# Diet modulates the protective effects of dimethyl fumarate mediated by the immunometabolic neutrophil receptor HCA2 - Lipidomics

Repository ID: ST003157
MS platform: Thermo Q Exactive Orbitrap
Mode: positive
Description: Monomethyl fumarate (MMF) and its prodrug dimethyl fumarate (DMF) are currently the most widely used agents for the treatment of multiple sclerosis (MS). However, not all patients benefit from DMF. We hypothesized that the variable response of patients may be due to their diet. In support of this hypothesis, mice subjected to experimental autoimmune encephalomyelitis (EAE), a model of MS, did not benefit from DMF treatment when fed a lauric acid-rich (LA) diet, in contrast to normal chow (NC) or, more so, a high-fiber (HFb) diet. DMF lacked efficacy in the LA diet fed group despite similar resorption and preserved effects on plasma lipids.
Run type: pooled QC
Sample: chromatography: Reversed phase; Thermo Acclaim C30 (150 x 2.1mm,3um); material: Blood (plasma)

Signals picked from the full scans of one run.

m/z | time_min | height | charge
801.824 | 21.93 | 3.7e5 | -
908.864 | 21.97 | 5.8e6 | 1
647.573 | 21.97 | 4.5e6 | 1
1929.796 | 21.97 | 4.5e6 | 1
383.367 | 21.97 | 4.3e6 | -
1335.252 | 21.97 | 3.1e6 | 1
939.835 | 21.97 | 1.8e6 | 1
1338.204 | 21.97 | 1.7e6 | 1
683.651 | 21.97 | 1.1e6 | -
688.605 | 21.97 | 8.8e5 | -
1012.927 | 21.97 | 8.8e5 | 1
1290.209 | 21.97 | 8.0e5 | -
635.598 | 21.97 | 5.6e5 | -
1038.943 | 21.97 | 4.3e5 | -
1281.221 | 22.02 | 4.1e6 | 1
1312.191 | 22.02 | 3.8e6 | 1
1911.762 | 22.02 | 2.6e6 | 1
1936.771 | 22.02 | 2.4e6 | 1
965.851 | 22.02 | 2.1e6 | 1
991.867 | 22.02 | 1.6e6 | -
913.821 | 22.02 | 1.0e6 | -
687.605 | 22.02 | 1.0e6 | -
1965.791 | 22.02 | 7.2e5 | -
656.635 | 22.02 | 4.9e5 | -
904.871 | 22.02 | 3.1e5 | -
851.787 | 22.02 | 2.6e5 | -
1286.179 | 22.07 | 2.6e6 | 1
645.619 | 22.07 | 1.1e6 | 1
834.830 | 22.07 | 7.3e5 | 1
860.846 | 22.07 | 6.1e5 | 1
1289.194 | 22.07 | 4.9e5 | -
973.858 | 22.07 | 2.9e5 | -
1017.886 | 22.07 | 2.6e5 | -
881.762 | 22.07 | 2.5e5 | -
918.890 | 22.12 | 2.5e6 | 1
944.905 | 22.12 | 2.1e6 | 1
948.898 | 22.12 | 1.9e6 | 1
974.913 | 22.12 | 1.3e6 | 1
922.882 | 22.12 | 1.3e6 | 1
1000.929 | 22.12 | 7.7e5 | 1
953.854 | 22.12 | 6.0e5 | 1
979.870 | 22.12 | 5.1e5 | -
927.840 | 22.12 | 4.6e5 | 1
865.802 | 22.12 | 4.5e5 | -
808.815 | 22.12 | 3.6e5 | -
1005.887 | 22.12 | 3.1e5 | 1
813.769 | 22.12 | 3.1e5 | -
907.778 | 22.12 | 2.0e5 | -
999.876 | 22.12 | 1.3e5 | -
897.830 | 22.17 | 4.2e6 | 1
892.875 | 22.17 | 3.7e6 | 1
923.846 | 22.17 | 2.8e6 | 1
949.861 | 22.17 | 1.7e6 | 1
647.637 | 22.17 | 8.9e5 | 1
760.826 | 22.17 | 1.2e5 | -
1524.427 | 22.17 | 1.2e5 | -
1550.443 | 22.17 | 1.2e5 | 1
871.814 | 22.21 | 2.6e6 | 1
621.621 | 22.21 | 1.3e6 | 1
867.862 | 22.21 | 9.4e5 | -
848.847 | 22.21 | 1.7e5 | -
879.819 | 22.21 | 1.6e5 | -
874.862 | 22.21 | 1.5e5 | -
842.830 | 22.21 | 1.4e5 | -
967.872 | 22.24 | 1.5e6 | 1
701.624 | 22.24 | 5.6e5 | 1
853.804 | 22.24 | 1.7e5 | 1
962.917 | 22.26 | 3.4e6 | 1
988.932 | 22.26 | 2.5e6 | 1
993.888 | 22.26 | 1.1e6 | 1
1014.948 | 22.26 | 1.1e6 | 1
1354.243 | 22.26 | 1.0e6 | 1
941.857 | 22.26 | 7.7e5 | 1
1019.903 | 22.26 | 4.8e5 | 1
1066.979 | 22.26 | 1.9e5 | 1
692.839 | 22.26 | 1.4e5 | -
885.902 | 22.26 | 1.1e5 | -
936.901 | 22.29 | 1.7e6 | 1
1350.291 | 22.29 | 5.8e5 | 1
1979.826 | 22.29 | 5.1e5 | -
1953.815 | 22.29 | 4.2e5 | 1
911.846 | 22.29 | 2.9e5 | 1
2006.854 | 22.29 | 2.9e5 | 1
906.890 | 22.29 | 2.6e5 | 1
1974.886 | 22.29 | 1.7e5 | -
556.863 | 22.29 | 1.5e5 | -
638.866 | 22.29 | 1.3e5 | -
413.267 | 22.29 | 1.3e5 | -
633.619 | 22.29 | 1.3e5 | -
570.878 | 22.29 | 1.2e5 | -
1621.490 | 22.29 | 1.2e5 | -
1323.275 | 22.32 | 5.7e6 | 1
1980.843 | 22.32 | 3.0e6 | 1
675.608 | 22.32 | 1.5e6 | 1
1975.891 | 22.32 | 1.2e6 | 1
670.653 | 22.32 | 1.1e6 | 1
1306.248 | 22.32 | 1.0e6 | 1
607.605 | 22.32 | 2.2e5 | 1
1348.197 | 22.32 | 2.1e5 | 1
774.842 | 22.32 | 1.4e5 | -
